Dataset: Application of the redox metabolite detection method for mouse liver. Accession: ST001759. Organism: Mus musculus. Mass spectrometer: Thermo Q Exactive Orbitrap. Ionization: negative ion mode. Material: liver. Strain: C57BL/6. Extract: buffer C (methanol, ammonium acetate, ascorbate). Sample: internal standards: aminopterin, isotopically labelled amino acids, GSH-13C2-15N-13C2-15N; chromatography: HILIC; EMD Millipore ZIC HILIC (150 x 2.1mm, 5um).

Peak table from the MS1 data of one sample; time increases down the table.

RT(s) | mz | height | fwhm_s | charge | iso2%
623 | 254.034 | 2.4e4 | 11 | - | -
623 | 233.078 | 2.2e4 | 20 | - | -
624 | 156.943 | 1.1e5 | 18 | - | -
624 | 267.073 | 6.8e4 | 11 | - | -
624 | 231.028 | 4.9e4 | 14 | - | -
624 | 162.959 | 3.7e4 | 50 | - | -
624 | 228.932 | 3.1e4 | 14 | - | -
624 | 539.067 | 3.1e4 | 11 | - | -
624 | 286.970 | 2.9e4 | 5 | - | -
624 | 151.077 | 2.8e4 | 37 | - | -
624 | 198.954 | 2.6e4 | 13 | - | -
624 | 149.010 | 2.1e4 | 20 | - | -
625 | 369.022 | 1.6e5 | 11 | 1 | -
625 | 391.004 | 3.7e4 | 10 | - | -
625 | 265.164 | 2.6e4 | 9 | - | -
626 | 173.016 | 1.5e5 | 13 | - | -
626 | 78.959 | 1.1e5 | 18 | - | -
626 | 341.073 | 5.0e4 | 8 | - | -
626 | 363.075 | 3.8e4 | 8 | - | -
626 | 182.010 | 3.4e4 | 55 | - | -
626 | 253.002 | 3.3e4 | 13 | - | -
626 | 274.057 | 3.0e4 | 3 | - | -
626 | 97.030 | 3.0e4 | 11 | - | -
626 | 307.115 | 2.6e4 | 9 | - | -
626 | 96.985 | 2.5e4 | 35 | - | -
626 | 125.061 | 2.2e4 | 28 | - | -
628 | 222.915 | 6.4e4 | 12 | - | -
628 | 122.968 | 5.3e4 | 18 | - | -
628 | 140.978 | 4.0e4 | 20 | - | -
628 | 206.950 | 3.4e4 | 13 | - | -
628 | 254.015 | 3.3e4 | 7 | - | -
628 | 297.107 | 3.1e4 | 12 | - | -
628 | 380.048 | 2.9e4 | 13 | - | -
628 | 262.907 | 2.7e4 | 10 | - | -
628 | 290.100 | 2.6e4 | 12 | - | -
628 | 75.045 | 2.1e4 | 22 | - | -
628 | 239.202 | 2.1e4 | 15 | - | -
629 | 239.140 | 2.0e4 | 15 | - | -
630 | 236.988 | 5.4e4 | 14 | - | -
630 | 224.916 | 3.6e4 | 8 | - | -
630 | 154.947 | 3.5e4 | 28 | - | -
630 | 154.996 | 2.5e4 | 20 | - | -
630 | 123.056 | 2.3e4 | 13 | - | -
630 | 161.036 | 2.0e4 | 9 | - | -
631 | 369.068 | 3.0e4 | 14 | - | -
632 | 375.038 | 1.7e5 | 4 | - | -
632 | 317.033 | 1.4e5 | 11 | - | -
632 | 332.063 | 9.7e4 | 3 | - | -
632 | 351.058 | 8.5e4 | 4 | - | -
632 | 259.971 | 7.5e4 | 10 | - | -
632 | 374.042 | 4.4e4 | 13 | - | -
632 | 192.920 | 4.1e4 | 22 | - | -
632 | 377.054 | 2.4e4 | 11 | - | -
632 | 165.997 | 2.2e4 | 18 | - | -
634 | 237.989 | 9.3e4 | 10 | - | -
634 | 445.017 | 5.6e4 | 9 | - | -
634 | 326.989 | 5.1e4 | 4 | - | -
634 | 252.973 | 4.5e4 | 10 | - | -
634 | 357.948 | 4.2e4 | 9 | - | -
634 | 291.012 | 3.8e4 | 6 | - | -
634 | 136.950 | 3.6e4 | 24 | - | -
634 | 228.028 | 3.3e4 | 15 | - | -
634 | 456.847 | 3.2e4 | 13 | - | -
634 | 180.989 | 2.5e4 | 26 | - | -
634 | 487.201 | 2.4e4 | 11 | - | -
634 | 114.056 | 2.3e4 | 13 | - | -
634 | 441.180 | 2.3e4 | 11 | - | -
634 | 166.044 | 2.2e4 | 9 | - | -
634 | 276.895 | 2.2e4 | 18 | - | -
634 | 379.930 | 2.1e4 | 10 | - | -
634 | 477.907 | 2.1e4 | 4 | - | -
636 | 336.888 | 8.8e4 | 15 | - | -
636 | 312.994 | 3.8e4 | 15 | - | -
636 | 455.925 | 2.1e4 | 7 | - | -
637 | 152.927 | 9.9e4 | 26 | - | -
637 | 292.923 | 9.4e4 | 9 | - | -
637 | 118.952 | 9.2e4 | 26 | - | -
637 | 236.903 | 7.0e4 | 11 | - | -
637 | 136.962 | 6.8e4 | 26 | - | -
637 | 133.009 | 6.4e4 | 9 | - | -
637 | 420.022 | 5.8e4 | 9 | - | -
637 | 337.078 | 4.4e4 | 15 | - | -
637 | 177.004 | 4.3e4 | 13 | - | -
637 | 133.010 | 4.1e4 | 9 | - | -
637 | 596.918 | 2.5e4 | 13 | - | -
637 | 133.021 | 2.5e4 | 9 | - | -
637 | 213.143 | 2.3e4 | 18 | - | -
638 | 375.038 | 1.2e5 | 4 | - | -
638 | 378.982 | 9.2e4 | 18 | - | -
638 | 335.043 | 5.1e4 | 11 | - | -
638 | 363.038 | 4.7e4 | 3 | - | -
638 | 393.049 | 4.4e4 | 10 | - | -
638 | 298.024 | 3.8e4 | 10 | - | -
638 | 435.055 | 2.2e4 | 9 | - | -
638 | 421.006 | 2.0e4 | 11 | - | -
639 | 409.044 | 1.9e5 | 8 | 1 | -
639 | 174.947 | 1.7e5 | 24 | - | -
639 | 254.913 | 1.6e5 | 11 | - | -
639 | 198.918 | 1.3e5 | 20 | - | -
639 | 333.027 | 9.2e4 | 10 | 1 | -
